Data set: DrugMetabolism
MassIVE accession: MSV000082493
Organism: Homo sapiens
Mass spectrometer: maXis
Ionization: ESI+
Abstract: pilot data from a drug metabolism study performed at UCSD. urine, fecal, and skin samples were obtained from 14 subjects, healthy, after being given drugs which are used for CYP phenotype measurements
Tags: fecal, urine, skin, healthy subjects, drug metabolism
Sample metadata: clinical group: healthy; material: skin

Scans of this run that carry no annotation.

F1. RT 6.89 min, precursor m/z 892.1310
very strong, over 50%: [99.0739, 157.1192, 175.1289, 186.1213, 215.1415, 244.1682, 273.1837, 447.2946, 505.3394, 888.1048]

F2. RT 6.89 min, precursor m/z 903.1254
very strong, over 50%: [903.1223]
medium, 4 to 15%: [563.3820, 900.1346, 900.6470, 901.1381]
weak, up to 4%: [621.4130, 737.5110, 795.5363, 899.1378, 899.6526]

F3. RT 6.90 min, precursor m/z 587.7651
very strong, over 50%: [108.0807, 115.0710, 117.0865, 175.1315]
strong, 15 to 50%: [87.0367, 137.1011, 166.1243, 233.1703, 558.0114, 586.0458]

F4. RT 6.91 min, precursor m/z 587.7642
very strong, over 50%: [108.0815, 117.0863, 137.1037, 175.1314]
strong, 15 to 50%: [115.0705, 157.1208, 166.1252, 204.1517, 233.1737, 586.0448]

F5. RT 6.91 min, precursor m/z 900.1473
very strong, over 50%: [900.1428]
strong, 15 to 50%: [157.1006, 157.1249, 175.1318, 186.1222, 273.1868, 447.2999, 505.3331, 737.5214, 795.5411]

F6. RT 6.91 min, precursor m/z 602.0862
very strong, over 50%: [227.2004]
strong, 15 to 50%: [186.1224, 409.2682]
medium, 4 to 15%: [99.0734, 117.0852, 228.1953, 232.1077, 365.1339, 389.2545, 467.3065]

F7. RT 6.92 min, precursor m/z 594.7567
very strong, over 50%: [108.0815, 117.0864, 166.1247, 175.1300, 233.1754]
strong, 15 to 50%: [137.1054, 157.1168, 186.1207, 195.8001, 505.3352]

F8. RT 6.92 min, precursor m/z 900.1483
very strong, over 50%: [900.1413]
strong, 15 to 50%: [157.1222, 175.1289, 233.1786, 244.1639, 448.2914, 563.3707, 621.4232, 679.4595, 795.5490]

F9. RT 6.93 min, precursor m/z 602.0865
very strong, over 50%: [227.1989]
strong, 15 to 50%: [262.1316, 291.2110, 447.2915]
medium, 4 to 15%: [175.1345, 186.1201, 228.2060, 380.2466, 438.2835, 467.3113]

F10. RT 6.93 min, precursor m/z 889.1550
very strong, over 50%: [117.0864, 186.1207, 215.1431, 244.1650, 302.2099, 331.2292, 505.3336, 621.4182, 679.4566, 737.5037]

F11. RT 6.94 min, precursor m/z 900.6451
very strong, over 50%: [900.6491]
strong, 15 to 50%: [99.0743, 175.1360, 447.2983, 505.3355, 563.3782, 621.4134, 680.4647, 737.5033, 795.5475]

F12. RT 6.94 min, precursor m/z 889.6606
very strong, over 50%: [117.0854, 175.1292, 186.1228, 215.1456, 244.1653, 273.1858, 505.3352, 563.3834, 679.4622, 795.5521]

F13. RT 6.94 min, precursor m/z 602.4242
very strong, over 50%: [227.1983]
strong, 15 to 50%: [232.1131]
medium, 4 to 15%: [247.8251, 261.1344, 273.1877, 291.2191, 385.2166, 438.2839, 438.7849, 447.2925]

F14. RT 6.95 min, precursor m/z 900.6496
very strong, over 50%: [99.0768, 186.1211, 505.3368, 795.5419, 900.6403]
strong, 15 to 50%: [215.1432, 244.1674, 331.2272, 679.4560, 737.5032]

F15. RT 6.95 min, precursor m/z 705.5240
very strong, over 50%: [365.1359]
strong, 15 to 50%: [108.0778, 117.0846, 173.1504, 366.1402]
medium, 4 to 15%: [115.1058, 175.1330, 233.1742, 283.2632, 309.2766]

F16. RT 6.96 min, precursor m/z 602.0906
very strong, over 50%: [227.2001]
strong, 15 to 50%: [175.1320, 215.1424, 261.1334, 267.1830, 389.2497, 467.3162]
medium, 4 to 15%: [157.1232, 409.2577, 505.3323]

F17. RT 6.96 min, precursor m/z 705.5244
very strong, over 50%: [365.1343]
strong, 15 to 50%: [117.0863, 175.1296, 227.1993, 366.1402]
medium, 4 to 15%: [173.1502, 233.1754, 283.2639, 291.2165, 407.2946]

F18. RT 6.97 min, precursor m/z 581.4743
very strong, over 50%: [581.4761]
medium, 4 to 15%: [281.2473, 299.2589, 338.1194, 563.5010, 578.5411, 578.6682, 579.4038, 579.5034, 579.6597]

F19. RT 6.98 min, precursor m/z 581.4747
very strong, over 50%: [581.4709]
medium, 4 to 15%: [282.2482, 578.6593, 579.4938, 579.6557]
weak, up to 4%: [117.0882, 260.9943, 263.2362, 299.2520, 579.3879]

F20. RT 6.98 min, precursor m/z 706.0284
very strong, over 50%: [365.1342]
strong, 15 to 50%: [117.0866, 175.1308, 366.1387]
medium, 4 to 15%: [108.0823, 115.1075, 173.1524, 233.1741, 283.2656, 309.2787]

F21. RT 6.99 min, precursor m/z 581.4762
very strong, over 50%: [581.4759]
medium, 4 to 15%: [578.6576, 579.4986, 579.6666]
weak, up to 4%: [179.1380, 191.0474, 309.2823, 324.0253, 365.1475, 411.3654]

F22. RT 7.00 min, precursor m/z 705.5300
very strong, over 50%: [365.1362]
strong, 15 to 50%: [117.0857, 175.1291, 233.1716]
medium, 4 to 15%: [115.0644, 157.1185, 173.1500, 283.2581, 349.2616, 366.1366]

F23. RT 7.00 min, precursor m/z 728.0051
very strong, over 50%: [725.5831]
strong, 15 to 50%: [91.0492, 115.0696, 269.2493, 301.1105, 309.2784, 310.2835, 353.3009, 725.0219, 726.5040]

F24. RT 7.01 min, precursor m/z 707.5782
very strong, over 50%: [365.1382, 707.5768]
strong, 15 to 50%: [117.0880, 175.1292, 366.1364]
medium, 4 to 15%: [99.0763, 115.1074, 173.1499, 231.1980, 233.1733]

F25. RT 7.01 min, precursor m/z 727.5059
very strong, over 50%: [725.5842, 727.5042]
strong, 15 to 50%: [91.0489, 117.0860, 269.2477, 309.2806, 664.4716, 725.0335, 725.8280]
medium, 4 to 15%: [628.9160]

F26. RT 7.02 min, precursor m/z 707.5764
very strong, over 50%: [365.1372, 707.5758]
strong, 15 to 50%: [117.0862, 175.1302, 366.1371]
medium, 4 to 15%: [101.0937, 115.1064, 116.1109, 231.1945, 367.1396]

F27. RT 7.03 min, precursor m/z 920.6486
very strong, over 50%: [917.1141]
strong, 15 to 50%: [99.0765, 186.1199, 215.1488, 233.1736, 360.2512, 503.3171, 916.6125, 917.6349, 917.6987]

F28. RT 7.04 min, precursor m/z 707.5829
very strong, over 50%: [365.1370, 707.5794]
medium, 4 to 15%: [115.1064, 117.0877, 173.1524, 175.1293, 366.1373]
weak, up to 4%: [115.0677, 166.1237, 233.1720]

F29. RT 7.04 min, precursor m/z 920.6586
very strong, over 50%: [916.6218, 917.1147, 917.6163]
strong, 15 to 50%: [117.0917, 157.1184, 159.1366, 175.1325, 186.1238, 233.1694, 244.1633]

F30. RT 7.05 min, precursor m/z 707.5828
very strong, over 50%: [365.1346, 707.5773]
strong, 15 to 50%: [117.0868, 366.1405]
medium, 4 to 15%: [99.0756, 108.0785, 115.1049, 173.1529, 175.1322, 255.2322]
